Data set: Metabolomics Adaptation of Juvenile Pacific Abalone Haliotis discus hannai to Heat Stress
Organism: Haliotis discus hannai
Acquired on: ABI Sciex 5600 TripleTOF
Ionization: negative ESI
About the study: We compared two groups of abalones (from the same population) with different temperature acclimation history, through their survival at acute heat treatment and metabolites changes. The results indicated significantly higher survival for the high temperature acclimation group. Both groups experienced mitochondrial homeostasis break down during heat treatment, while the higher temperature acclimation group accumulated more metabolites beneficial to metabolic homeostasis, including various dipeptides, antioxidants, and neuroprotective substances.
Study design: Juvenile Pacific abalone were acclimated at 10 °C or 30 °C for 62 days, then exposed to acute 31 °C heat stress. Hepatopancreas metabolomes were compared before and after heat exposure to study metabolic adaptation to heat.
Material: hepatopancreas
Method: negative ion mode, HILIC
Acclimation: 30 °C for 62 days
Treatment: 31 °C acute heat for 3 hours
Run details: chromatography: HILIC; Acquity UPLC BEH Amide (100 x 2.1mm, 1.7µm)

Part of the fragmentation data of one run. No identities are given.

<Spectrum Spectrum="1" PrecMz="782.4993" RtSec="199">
<m_z>199.049 154.045 200.051 606.218 663.172 714.365 61.990 122.974 173.035 214.038</m_z>
<intensity>100 50 50 50 50 50 43 43 43 43</intensity>
</Spectrum>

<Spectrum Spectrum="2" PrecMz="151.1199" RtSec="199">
<m_z>59.017 41.998 63.946 92.023 61.985 69.034 71.021 93.033 108.029 118.902</m_z>
<intensity>100 67 33 33 29 29 29 29 29 29</intensity>
</Spectrum>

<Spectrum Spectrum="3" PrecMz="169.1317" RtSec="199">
<m_z>59.015 96.965 69.035 113.013 125.061 127.017 132.927 138.032</m_z>
<intensity>100 50 43 43 43 43 43 43</intensity>
</Spectrum>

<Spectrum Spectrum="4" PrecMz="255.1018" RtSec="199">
<m_z>240.062 42.000 61.989 197.061 151.110 196.080 211.104 80.964 96.965 120.051</m_z>
<intensity>100 88 24 19 9 9 9 5 5 5</intensity>
</Spectrum>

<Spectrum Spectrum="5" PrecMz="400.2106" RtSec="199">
<m_z>61.986 114.055 130.046 178.058 266.188 78.920 79.961 85.998 95.956 112.017</m_z>
<intensity>100 100 50 50 50 43 43 43 43 43</intensity>
</Spectrum>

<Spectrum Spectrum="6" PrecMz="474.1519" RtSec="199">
<m_z>122.974 98.027 61.990 255.083 123.091 177.983 256.092 388.076 78.963 79.957</m_z>
<intensity>100 18 12 12 6 6 6 6 5 5</intensity>
</Spectrum>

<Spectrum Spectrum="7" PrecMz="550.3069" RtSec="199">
<m_z>293.167 325.206 491.208 281.205 396.168 514.258 61.992 98.027 122.985 152.995</m_z>
<intensity>100 40 24 16 16 16 8 8 8 8</intensity>
</Spectrum>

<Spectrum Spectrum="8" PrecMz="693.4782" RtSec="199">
<m_z>550.280 285.124 307.185 325.188 415.125 613.273 661.255 675.278 89.026 109.024</m_z>
<intensity>100 50 50 50 50 50 50 50 43 43</intensity>
</Spectrum>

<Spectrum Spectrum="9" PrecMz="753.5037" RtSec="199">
<m_z>693.438 377.136 122.979 375.128 693.194 735.268 61.991 78.919 89.027 110.992</m_z>
<intensity>100 14 7 7 7 7 6 6 6 6</intensity>
</Spectrum>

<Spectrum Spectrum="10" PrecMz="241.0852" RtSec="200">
<m_z>61.990 80.966 114.971 198.072 42.003 59.018 158.959 241.082 99.949 116.926</m_z>
<intensity>100 22 22 22 15 15 15 15 7 7</intensity>
</Spectrum>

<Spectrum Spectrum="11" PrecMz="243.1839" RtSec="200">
<m_z>129.017 199.179 59.014 61.986 112.078 112.983 130.086 116.955 182.162 41.007</m_z>
<intensity>100 100 67 67 67 67 67 33 33 29</intensity>
</Spectrum>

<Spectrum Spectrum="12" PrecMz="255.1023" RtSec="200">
<m_z>41.999 240.064 61.988 197.055 196.080 212.085 98.014 130.063 136.002 149.006</m_z>
<intensity>100 57 24 12 9 9 3 3 3 3</intensity>
</Spectrum>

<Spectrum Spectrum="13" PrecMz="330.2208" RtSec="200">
<m_z>59.015 255.081 255.227 270.257 61.988 80.910 122.982 130.097 171.110 207.113</m_z>
<intensity>100 100 100 100 50 50 50 50 50 50</intensity>
</Spectrum>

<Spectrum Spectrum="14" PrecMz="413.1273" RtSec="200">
<m_z>255.090 61.989 375.125 122.976 256.094 212.083 241.078 257.102 313.110 349.324</m_z>
<intensity>100 47 17 8 8 4 4 4 4 4</intensity>
</Spectrum>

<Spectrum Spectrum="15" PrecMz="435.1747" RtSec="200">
<m_z>255.090 212.079 375.125</m_z>
<intensity>100 3 2</intensity>
</Spectrum>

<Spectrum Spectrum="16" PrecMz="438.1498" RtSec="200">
<m_z>61.988 255.087 122.978 212.083 256.098 257.091 45.995 94.986 123.983 139.988</m_z>
<intensity>100 32 3 2 2 2 1 1 1 1</intensity>
</Spectrum>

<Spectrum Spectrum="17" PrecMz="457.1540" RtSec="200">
<m_z>217.011 61.989 80.918 256.096 337.078 124.969 229.073 241.067 255.090 263.054</m_z>
<intensity>100 75 75 50 50 25 25 25 25 25</intensity>
</Spectrum>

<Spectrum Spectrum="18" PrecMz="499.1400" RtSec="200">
<m_z>122.976 94.976 79.958 439.324 59.016 327.122 369.066 421.329 425.209 61.989</m_z>
<intensity>100 14 9 9 5 5 5 5 5 4</intensity>
</Spectrum>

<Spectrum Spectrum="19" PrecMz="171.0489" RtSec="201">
<m_z>42.000 82.027 100.011 126.927 144.043</m_z>
<intensity>100 100 100 100 100</intensity>
</Spectrum>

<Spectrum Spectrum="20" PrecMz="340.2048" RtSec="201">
<m_z>61.989 116.072 195.128 223.100 296.202 42.000 79.955 85.044 87.011 91.053</m_z>
<intensity>100 67 33 33 33 29 29 29 29 29</intensity>
</Spectrum>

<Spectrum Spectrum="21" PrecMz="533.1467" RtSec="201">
<m_z>80.918 255.081 368.985 387.055 413.074 473.092 59.014 61.991 156.980 217.011</m_z>
<intensity>100 18 18 18 18 18 9 9 9 9</intensity>
</Spectrum>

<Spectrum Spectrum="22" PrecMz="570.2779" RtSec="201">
<m_z>533.109 61.991 122.974 181.003 483.214 496.300 116.925 117.928 152.999 198.999</m_z>
<intensity>100 50 50 50 50 50 25 25 25 25</intensity>
</Spectrum>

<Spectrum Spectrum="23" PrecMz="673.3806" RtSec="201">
<m_z>415.162 550.966 61.991 94.920 118.965 122.981 124.982 161.053 253.089 296.061</m_z>
<intensity>100 100 86 86 86 86 86 86 86 86</intensity>
</Spectrum>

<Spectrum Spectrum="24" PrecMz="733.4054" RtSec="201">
<m_z>397.139 673.347 275.209 415.136 122.970 125.023 593.226 613.025 673.223 676.260</m_z>
<intensity>100 41 27 27 14 14 14 14 14 14</intensity>
</Spectrum>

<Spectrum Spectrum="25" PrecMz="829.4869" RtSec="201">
<m_z>785.415 755.409 59.019 135.916 143.992 194.958 230.989 275.202 287.070 301.132</m_z>
<intensity>100 42 12 12 12 12 12 12 12 12</intensity>
</Spectrum>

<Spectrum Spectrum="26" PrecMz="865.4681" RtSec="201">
<m_z>785.411 829.436 755.398 785.778 829.137 829.578 121.942 186.032 257.073 304.215</m_z>
<intensity>100 38 19 9 9 9 8 8 8 8</intensity>
</Spectrum>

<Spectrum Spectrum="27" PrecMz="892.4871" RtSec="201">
<m_z>785.415 829.420 753.371 755.363 767.349 832.170 865.467 866.013 146.962 408.105</m_z>
<intensity>100 24 12 12 12 12 12 12 10 10</intensity>
</Spectrum>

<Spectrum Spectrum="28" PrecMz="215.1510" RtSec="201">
<m_z>59.012 116.078 155.027 116.944 171.156 42.000 71.013 82.067 87.009 92.925</m_z>
<intensity>100 100 100 50 50 43 43 43 43 43</intensity>
</Spectrum>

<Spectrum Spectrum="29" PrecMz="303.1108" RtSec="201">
<m_z>61.988 94.977 122.976 111.016 159.079 161.006 169.101 177.007 202.016 243.170</m_z>
<intensity>100 67 67 33 33 33 33 33 33 33</intensity>
</Spectrum>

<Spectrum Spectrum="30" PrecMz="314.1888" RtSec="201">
<m_z>88.039 122.979 153.026 209.034 61.992 100.073 116.075 130.092 166.087 227.070</m_z>
<intensity>100 50 50 50 25 25 25 25 25 25</intensity>
</Spectrum>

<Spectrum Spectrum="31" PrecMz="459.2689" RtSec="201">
<m_z>61.990 380.182 59.017 71.023 80.919 122.981 278.945 304.202 316.946 332.893</m_z>
<intensity>100 100 50 50 50 50 50 50 50 50</intensity>
</Spectrum>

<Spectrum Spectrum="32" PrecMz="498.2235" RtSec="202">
<m_z>356.149 358.165 126.898 199.130 301.214 370.174 386.157 424.216 61.989 122.967</m_z>
<intensity>100 60 40 40 40 40 40 40 20 20</intensity>
</Spectrum>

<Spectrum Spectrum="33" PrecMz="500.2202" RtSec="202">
<m_z>122.976 303.230 61.989 79.953 94.981 297.155 356.147 357.974 358.181 386.179</m_z>
<intensity>100 67 33 33 33 33 33 33 33 33</intensity>
</Spectrum>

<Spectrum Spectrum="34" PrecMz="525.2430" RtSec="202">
<m_z>61.990 345.145 360.976 442.942 68.996 122.977 136.888 149.044 154.029 199.136</m_z>
<intensity>100 50 50 50 43 43 43 43 43 43</intensity>
</Spectrum>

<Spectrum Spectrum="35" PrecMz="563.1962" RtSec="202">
<m_z>122.973 61.988 399.096 462.227 480.906 483.254 500.297 527.268 79.956 118.964</m_z>
<intensity>100 25 25 25 25 25 25 25 21 21</intensity>
</Spectrum>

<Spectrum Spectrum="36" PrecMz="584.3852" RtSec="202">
<m_z>200.061 458.206 61.989 398.151 410.189 426.134 442.150 472.236 501.907 502.200</m_z>
<intensity>100 67 33 33 33 33 33 33 33 33</intensity>
</Spectrum>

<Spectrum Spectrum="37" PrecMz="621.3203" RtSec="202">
<m_z>338.145 603.270 561.262 577.177 585.278 98.024 146.060 155.985 166.020 168.034</m_z>
<intensity>100 100 50 50 50 43 43 43 43 43</intensity>
</Spectrum>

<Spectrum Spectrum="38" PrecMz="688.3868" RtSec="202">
<m_z>119.943 526.294 598.251 628.148 94.973 110.902 121.943 124.010 137.993 140.984</m_z>
<intensity>100 100 100 100 86 86 86 86 86 86</intensity>
</Spectrum>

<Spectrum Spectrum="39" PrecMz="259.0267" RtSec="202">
<m_z>45.001 199.173 59.019 80.915 158.960 57.036 78.915 83.051 84.087 95.054</m_z>
<intensity>100 100 50 50 50 43 43 43 43 43</intensity>
</Spectrum>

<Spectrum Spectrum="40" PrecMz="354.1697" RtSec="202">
<m_z>61.989 143.044 125.034 220.144 221.154 222.039 224.007 236.109 257.928 95.021</m_z>
<intensity>100 22 11 11 11 11 11 11 11 9</intensity>
</Spectrum>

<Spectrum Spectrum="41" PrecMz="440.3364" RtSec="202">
<m_z>124.003 259.026 296.139 41.998 61.991 80.968 100.076 112.002 113.067 122.977</m_z>
<intensity>100 100 100 86 86 86 86 86 86 86</intensity>
</Spectrum>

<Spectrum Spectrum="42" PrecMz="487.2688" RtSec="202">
<m_z>451.331 443.217 61.985 122.971 128.039 129.065 312.146 322.961 353.161 78.921</m_z>
<intensity>100 67 33 33 33 33 33 33 33 29</intensity>
</Spectrum>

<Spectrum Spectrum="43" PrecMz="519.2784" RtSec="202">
<m_z>487.306 459.331 61.993 122.981 237.073 459.139 475.234 80.916 144.039 166.011</m_z>
<intensity>100 67 33 33 33 33 33 29 29 29</intensity>
</Spectrum>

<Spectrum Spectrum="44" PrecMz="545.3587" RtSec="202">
<m_z>61.988 122.977 255.076 379.153 101.024 167.021 170.095 171.005 175.007 188.052</m_z>
<intensity>100 33 33 33 29 29 29 29 29 29</intensity>
</Spectrum>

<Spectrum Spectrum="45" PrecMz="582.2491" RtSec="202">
<m_z>428.170 472.196 282.106 396.134 398.165 502.251 61.988 426.157 440.181 500.036</m_z>
<intensity>100 100 67 67 67 67 33 33 33 33</intensity>
</Spectrum>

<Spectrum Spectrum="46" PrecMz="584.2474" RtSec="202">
<m_z>200.047 398.159 428.164 472.200 119.947 208.007 268.062 408.159 438.914 442.194</m_z>
<intensity>100 100 100 100 50 50 50 50 50 50</intensity>
</Spectrum>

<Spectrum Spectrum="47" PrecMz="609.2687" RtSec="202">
<m_z>61.988 398.159 426.163 440.164 472.190 502.238 122.968 396.154 428.179 470.183</m_z>
<intensity>100 50 50 50 50 50 25 25 25 25</intensity>
</Spectrum>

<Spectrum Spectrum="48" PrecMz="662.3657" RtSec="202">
<m_z>500.268 303.230 268.073 602.207 61.992 78.914 121.996 125.032 141.011 146.965</m_z>
<intensity>100 34 7 7 6 6 6 6 6 6</intensity>
</Spectrum>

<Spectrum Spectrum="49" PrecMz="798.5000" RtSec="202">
<m_z>662.318 738.999 200.055 500.290 676.987 61.983 94.928 129.055 146.956 153.066</m_z>
<intensity>100 50 25 25 25 21 21 21 21 21</intensity>
</Spectrum>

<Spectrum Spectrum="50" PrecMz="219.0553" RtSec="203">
<m_z>59.017 61.023 80.967 111.002 189.034 44.015 57.002 61.989 76.960 79.962</m_z>
<intensity>100 67 33 33 33 29 29 29 29 29</intensity>
</Spectrum>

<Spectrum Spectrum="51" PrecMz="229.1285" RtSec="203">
<m_z>42.001 59.016 86.024 88.043 96.957 119.088 150.983 44.013 78.919 79.957</m_z>
<intensity>100 100 100 100 100 100 100 86 86 86</intensity>
</Spectrum>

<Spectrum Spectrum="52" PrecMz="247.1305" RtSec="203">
<m_z>111.079 59.016 61.987 41.999 60.989 81.951 83.047 87.009 96.007 113.034</m_z>
<intensity>100 50 50 43 43 43 43 43 43 43</intensity>
</Spectrum>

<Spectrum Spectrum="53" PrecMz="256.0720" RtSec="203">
<m_z>98.025 201.836 228.941 59.011 61.993 71.013 152.026 241.062 42.001 43.019</m_z>
<intensity>100 100 100 50 50 50 50 50 43 43</intensity>
</Spectrum>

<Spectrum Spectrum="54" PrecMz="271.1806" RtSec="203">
<m_z>45.000 59.019 209.158 54.034 63.960 79.957 81.035 81.955 83.049 96.013</m_z>
<intensity>100 50 50 43 43 43 43 43 43 43</intensity>
</Spectrum>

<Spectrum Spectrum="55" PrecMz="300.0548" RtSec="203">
<m_z>138.969 59.013 96.961 198.991 61.994 100.032 174.014 180.982 80.965 85.998</m_z>
<intensity>100 67 67 67 33 33 33 33 29 29</intensity>
</Spectrum>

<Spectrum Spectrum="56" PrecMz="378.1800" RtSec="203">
<m_z>122.974 61.990 152.997 177.080 74.026 96.967 124.002 136.036 142.052 152.028</m_z>
<intensity>100 50 50 50 43 43 43 43 43 43</intensity>
</Spectrum>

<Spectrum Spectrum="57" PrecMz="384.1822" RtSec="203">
<m_z>61.992 219.979 265.029 268.087 296.063 378.157 79.957 83.050 88.004 97.029</m_z>
<intensity>100 100 50 50 50 50 43 43 43 43</intensity>
</Spectrum>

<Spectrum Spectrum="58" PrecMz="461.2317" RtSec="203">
<m_z>59.018 122.971 267.069 431.196 61.987 232.992 443.182 81.072 88.039 89.042</m_z>
<intensity>100 67 67 67 33 33 33 29 29 29</intensity>
</Spectrum>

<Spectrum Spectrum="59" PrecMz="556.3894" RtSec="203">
<m_z>255.224 482.315 61.989 122.977 267.071 353.230 476.239 92.930 98.027 119.945</m_z>
<intensity>100 100 50 50 50 50 50 43 43 43</intensity>
</Spectrum>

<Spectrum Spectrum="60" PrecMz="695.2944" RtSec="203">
<m_z>293.094 677.243 267.071 403.993 478.990 635.017 635.233 59.005 116.972 169.002</m_z>
<intensity>100 100 50 50 50 50 50 43 43 43</intensity>
</Spectrum>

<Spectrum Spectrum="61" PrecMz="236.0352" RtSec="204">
<m_z>61.991 124.010 59.020 151.035 172.037 206.002 79.962 98.024 107.067 108.030</m_z>
<intensity>100 67 33 33 33 33 29 29 29 29</intensity>
</Spectrum>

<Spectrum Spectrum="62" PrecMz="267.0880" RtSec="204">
<m_z>135.031 108.018 92.026</m_z>
<intensity>100 2 2</intensity>
</Spectrum>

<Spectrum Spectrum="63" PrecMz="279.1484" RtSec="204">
<m_z>135.030 267.076 108.018 92.022 126.903 149.044 59.015 61.990 87.002 134.019</m_z>
<intensity>100 9 7 4 4 4 3 1 1 1</intensity>
</Spectrum>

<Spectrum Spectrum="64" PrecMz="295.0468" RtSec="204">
<m_z>59.013 99.011 134.027 142.983 177.095 61.991 68.023 79.955 107.035 115.040</m_z>
<intensity>100 50 50 50 50 43 43 43 43 43</intensity>
</Spectrum>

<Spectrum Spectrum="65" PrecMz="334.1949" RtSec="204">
<m_z>186.124 164.073 233.166 61.993 66.009 144.078 147.040 151.028 290.186 59.015</m_z>
<intensity>100 67 67 33 33 33 33 33 33 29</intensity>
</Spectrum>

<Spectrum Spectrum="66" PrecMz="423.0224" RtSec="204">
<m_z>111.001 61.990 154.999 59.016 267.076 122.976 208.957 290.904 57.976 79.961</m_z>
<intensity>100 63 47 31 31 16 16 16 13 13</intensity>
</Spectrum>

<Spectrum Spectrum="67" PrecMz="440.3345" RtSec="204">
<m_z>267.064 98.024 154.992 61.990 83.046 128.020 172.004 396.313 87.018 95.949</m_z>
<intensity>100 67 67 33 33 33 33 33 29 29</intensity>
</Spectrum>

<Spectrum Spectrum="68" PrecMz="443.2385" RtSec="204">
<m_z>225.159 59.015 61.986 122.976 312.168 113.023 216.996 240.138 267.062 268.069</m_z>
<intensity>100 67 67 67 67 33 33 33 33 33</intensity>
</Spectrum>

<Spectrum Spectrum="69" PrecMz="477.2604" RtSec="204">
<m_z>59.019 74.006 122.980 208.013 395.170 441.314 443.179 78.986 79.955 94.981</m_z>
<intensity>100 100 100 100 100 100 100 86 86 86</intensity>
</Spectrum>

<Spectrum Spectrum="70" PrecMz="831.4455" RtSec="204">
<m_z>314.317 324.162 441.302 459.223 477.248 557.124 563.244 593.113 615.201 643.284</m_z>
<intensity>100 100 100 100 100 100 100 100 100 100</intensity>
</Spectrum>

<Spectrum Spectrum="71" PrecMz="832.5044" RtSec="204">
<m_z>832.506 526.268 200.049 267.076 199.044 741.522 758.339 154.047 163.009 184.012</m_z>
<intensity>100 28 19 19 9 9 9 8 8 8</intensity>
</Spectrum>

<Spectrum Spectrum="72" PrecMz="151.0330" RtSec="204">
<m_z>108.021 41.999 80.026 65.999 59.019 133.024 53.016</m_z>
<intensity>100 44 23 6 3 1 1</intensity>
</Spectrum>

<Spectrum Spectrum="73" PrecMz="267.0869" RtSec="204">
<m_z>135.031 108.020 92.025</m_z>
<intensity>100 2 2</intensity>
</Spectrum>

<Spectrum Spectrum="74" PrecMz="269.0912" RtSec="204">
<m_z>135.031 136.036 137.033 92.023 267.073 108.020</m_z>
<intensity>100 9 7 4 3 3</intensity>
</Spectrum>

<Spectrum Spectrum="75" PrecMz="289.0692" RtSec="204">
<m_z>157.014 135.026 61.985 42.000 59.015 137.041 92.026 134.016 136.036 229.158</m_z>
<intensity>100 84 50 34 34 34 17 17 17 17</intensity>
</Spectrum>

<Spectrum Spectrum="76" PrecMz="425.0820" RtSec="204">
<m_z>232.997 267.069 365.035 135.033 61.987 189.013 59.016 92.022 111.983 190.979</m_z>
<intensity>100 72 17 16 3 3 2 2 2 2</intensity>
</Spectrum>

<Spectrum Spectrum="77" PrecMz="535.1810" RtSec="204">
<m_z>267.073 135.030</m_z>
<intensity>100 3</intensity>
</Spectrum>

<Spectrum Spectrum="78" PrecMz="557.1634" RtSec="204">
<m_z>267.071 425.084 135.033</m_z>
<intensity>100 5 4</intensity>
</Spectrum>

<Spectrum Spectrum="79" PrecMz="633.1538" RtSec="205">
<m_z>573.099 557.127 267.073 441.054 365.035 501.086 232.997 309.018 455.214 135.033</m_z>
<intensity>100 32 26 26 15 15 10 7 5 2</intensity>
</Spectrum>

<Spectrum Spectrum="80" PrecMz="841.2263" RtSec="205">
<m_z>573.096 633.117 267.076 441.048 709.160 305.063 309.030 501.061 633.255 781.277</m_z>
<intensity>100 29 21 10 10 5 5 5 5 5</intensity>
</Spectrum>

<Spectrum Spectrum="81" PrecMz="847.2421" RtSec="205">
<m_z>557.141 579.116 841.193 573.119 267.071 447.069 305.046 435.198 578.957 579.248</m_z>
<intensity>100 77 41 20 15 10 5 5 5 5</intensity>
</Spectrum>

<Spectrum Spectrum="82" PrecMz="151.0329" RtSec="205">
<m_z>108.021 42.000 80.025 151.030 65.998 133.016 59.021 110.981 121.998 124.021</m_z>
<intensity>100 57 17 11 7 4 1 1 1 1</intensity>
</Spectrum>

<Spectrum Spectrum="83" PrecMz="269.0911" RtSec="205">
<m_z>135.031 136.033 137.036 108.021 151.023 92.026 94.031 109.023</m_z>
<intensity>100 43 37 5 5 4 2 2</intensity>
</Spectrum>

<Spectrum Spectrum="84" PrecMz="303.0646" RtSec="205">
<m_z>135.030 267.073 151.027 92.027</m_z>
<intensity>100 51 2 1</intensity>
</Spectrum>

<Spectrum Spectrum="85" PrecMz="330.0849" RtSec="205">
<m_z>61.989 267.073 135.035</m_z>
<intensity>100 3 2</intensity>
</Spectrum>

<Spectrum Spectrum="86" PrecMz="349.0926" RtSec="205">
<m_z>267.069 135.028 61.986 80.919 92.023 217.023 59.020 78.037 80.020 100.046</m_z>
<intensity>100 92 19 4 3 3 1 1 1 1</intensity>
</Spectrum>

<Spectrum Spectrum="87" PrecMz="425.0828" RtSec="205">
<m_z>232.999 267.071 135.030 365.038 189.013 293.020 61.990 232.289 269.077 275.009</m_z>
<intensity>100 53 28 17 3 3 2 2 2 2</intensity>
</Spectrum>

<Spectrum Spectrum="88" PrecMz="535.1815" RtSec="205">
<m_z>267.071 135.030</m_z>
<intensity>100 3</intensity>
</Spectrum>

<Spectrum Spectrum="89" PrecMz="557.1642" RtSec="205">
<m_z>267.071 135.031 425.093</m_z>
<intensity>100 8 4</intensity>
</Spectrum>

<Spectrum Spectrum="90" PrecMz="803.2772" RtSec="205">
<m_z>267.069 535.138 633.127 573.092</m_z>
<intensity>100 6 2 1</intensity>
</Spectrum>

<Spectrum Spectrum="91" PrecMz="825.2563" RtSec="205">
<m_z>557.127 267.069 535.151 557.506</m_z>
<intensity>100 13 2 2</intensity>
</Spectrum>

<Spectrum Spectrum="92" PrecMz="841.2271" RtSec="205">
<m_z>573.109 557.137 441.060 305.053 838.570 267.082 309.028 579.133 709.157 805.365</m_z>
<intensity>100 50 15 8 8 4 4 4 4 4</intensity>
</Spectrum>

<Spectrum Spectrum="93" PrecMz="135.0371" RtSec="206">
<m_z>92.025 65.015 66.012 68.023 108.016 133.011 135.033 41.997 64.010 78.009</m_z>
<intensity>100 72 16 8 8 8 8 4 4 4</intensity>
</Spectrum>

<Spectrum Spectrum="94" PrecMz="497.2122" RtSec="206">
<m_z>229.109 267.078 135.027 127.072 167.097 57.032 97.030 112.983 124.007 130.095</m_z>
<intensity>100 20 8 4 4 3 3 3 3 3</intensity>
</Spectrum>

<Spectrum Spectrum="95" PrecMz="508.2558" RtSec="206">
<m_z>311.188 267.188 293.169 240.108 152.993 229.114 122.976 214.046 239.012 267.064</m_z>
<intensity>100 29 22 16 11 11 5 5 5 5</intensity>
</Spectrum>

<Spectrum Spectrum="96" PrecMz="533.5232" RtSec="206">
<m_z>80.915 267.198 508.240 168.032 240.095 263.129 264.140 265.123 267.081 311.173</m_z>
<intensity>100 100 100 50 50 50 50 50 50 50</intensity>
</Spectrum>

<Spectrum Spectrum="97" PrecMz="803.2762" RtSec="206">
<m_z>267.071 535.149</m_z>
<intensity>100 8</intensity>
</Spectrum>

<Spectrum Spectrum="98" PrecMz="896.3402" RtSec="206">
<m_z>267.076 535.155 628.202 266.241 533.511 534.616 536.163 266.842 267.756 268.069</m_z>
<intensity>100 48 5 2 2 2 2 1 1 1</intensity>
</Spectrum>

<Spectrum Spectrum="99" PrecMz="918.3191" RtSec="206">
<m_z>557.128 267.076 535.155 555.405 650.322 825.204 260.106 341.185 346.766 536.173</m_z>
<intensity>100 12 6 2 2 2 2 2 2 2</intensity>
</Spectrum>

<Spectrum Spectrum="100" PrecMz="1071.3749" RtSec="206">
<m_z>557.135 535.158 267.083 803.202 825.224 841.170 842.181 847.192 330.932 396.115</m_z>
<intensity>100 80 40 20 20 20 20 20 17 17</intensity>
</Spectrum>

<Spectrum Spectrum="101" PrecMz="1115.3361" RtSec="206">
<m_z>841.178 267.071 579.114 847.197 535.145 573.116 206.012 252.245 268.071 305.036</m_z>
<intensity>100 40 40 40 20 20 17 17 17 17</intensity>
</Spectrum>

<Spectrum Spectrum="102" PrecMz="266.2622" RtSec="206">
<m_z>122.026 206.010 59.010 78.039 80.967 115.087 135.033 136.005 43.019 66.019</m_z>
<intensity>100 100 50 50 50 50 50 50 43 43</intensity>
</Spectrum>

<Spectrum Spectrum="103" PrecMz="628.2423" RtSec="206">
<m_z>267.071 135.028</m_z>
<intensity>100 1</intensity>
</Spectrum>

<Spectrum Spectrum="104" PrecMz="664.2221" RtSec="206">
<m_z>267.071 303.049 200.045 259.094 268.062 396.059 502.314 590.293 604.247 628.304</m_z>
<intensity>100 18 2 1 1 1 1 1 1 1</intensity>
</Spectrum>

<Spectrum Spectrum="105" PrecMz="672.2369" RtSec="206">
<m_z>267.069 135.030</m_z>
<intensity>100 1</intensity>
</Spectrum>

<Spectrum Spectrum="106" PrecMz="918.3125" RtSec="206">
<m_z>557.125 267.069 825.192 535.165 576.374 581.107 612.062 628.198 650.036 650.193</m_z>
<intensity>100 11 2 1 1 1 1 1 1 1</intensity>
</Spectrum>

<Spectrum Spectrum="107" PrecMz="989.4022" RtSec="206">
<m_z>535.152 267.071 628.209 896.289 803.242 557.125 360.125 869.171</m_z>
<intensity>100 44 28 6 3 3 2 2</intensity>
</Spectrum>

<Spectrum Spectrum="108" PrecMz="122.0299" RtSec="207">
<m_z>78.036 51.025</m_z>
<intensity>100 4</intensity>
</Spectrum>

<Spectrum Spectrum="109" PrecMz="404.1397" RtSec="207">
<m_z>267.070 135.032 78.035 51.026</m_z>
<intensity>100 32 11 2</intensity>
</Spectrum>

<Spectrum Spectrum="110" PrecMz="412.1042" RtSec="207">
<m_z>267.072 135.030 98.024 168.036 394.267 122.024 122.978 266.241 269.083 280.029</m_z>
<intensity>100 37 7 7 5 4 4 4 4 4</intensity>
</Spectrum>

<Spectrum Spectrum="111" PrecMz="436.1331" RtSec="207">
<m_z>168.034 79.955</m_z>
<intensity>100 6</intensity>
</Spectrum>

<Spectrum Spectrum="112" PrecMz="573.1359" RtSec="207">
<m_z>267.072 168.034 119.978 269.076 441.065 135.035 171.000 210.947 266.911 283.078</m_z>
<intensity>100 84 3 3 3 1 1 1 1 1</intensity>
</Spectrum>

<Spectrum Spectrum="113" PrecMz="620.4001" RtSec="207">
<m_z>168.034 183.019 267.072 215.041 352.049 79.957 140.013</m_z>
<intensity>100 8 3 2 2 1 1</intensity>
</Spectrum>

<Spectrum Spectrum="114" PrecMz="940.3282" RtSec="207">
<m_z>267.074 168.031 535.147 579.102 847.190 863.135 183.013 557.120 628.210 803.152</m_z>
<intensity>100 93 93 29 29 29 14 14 14 14</intensity>
</Spectrum>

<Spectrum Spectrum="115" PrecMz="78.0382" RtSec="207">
<m_z>51.026 52.023</m_z>
<intensity>100 29</intensity>
</Spectrum>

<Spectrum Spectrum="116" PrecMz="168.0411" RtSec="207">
<m_z>79.957 80.963</m_z>
<intensity>100 2</intensity>
</Spectrum>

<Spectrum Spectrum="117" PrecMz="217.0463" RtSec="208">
<m_z>59.014 156.984 173.009 100.993 112.993</m_z>
<intensity>100 6 3 2 1</intensity>
</Spectrum>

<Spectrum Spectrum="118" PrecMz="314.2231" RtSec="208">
<m_z>130.087 270.214 183.110 199.180 87.055 155.118 157.132 91.019 74.987 122.026</m_z>
<intensity>100 54 48 42 30 18 15 11 7 7</intensity>
</Spectrum>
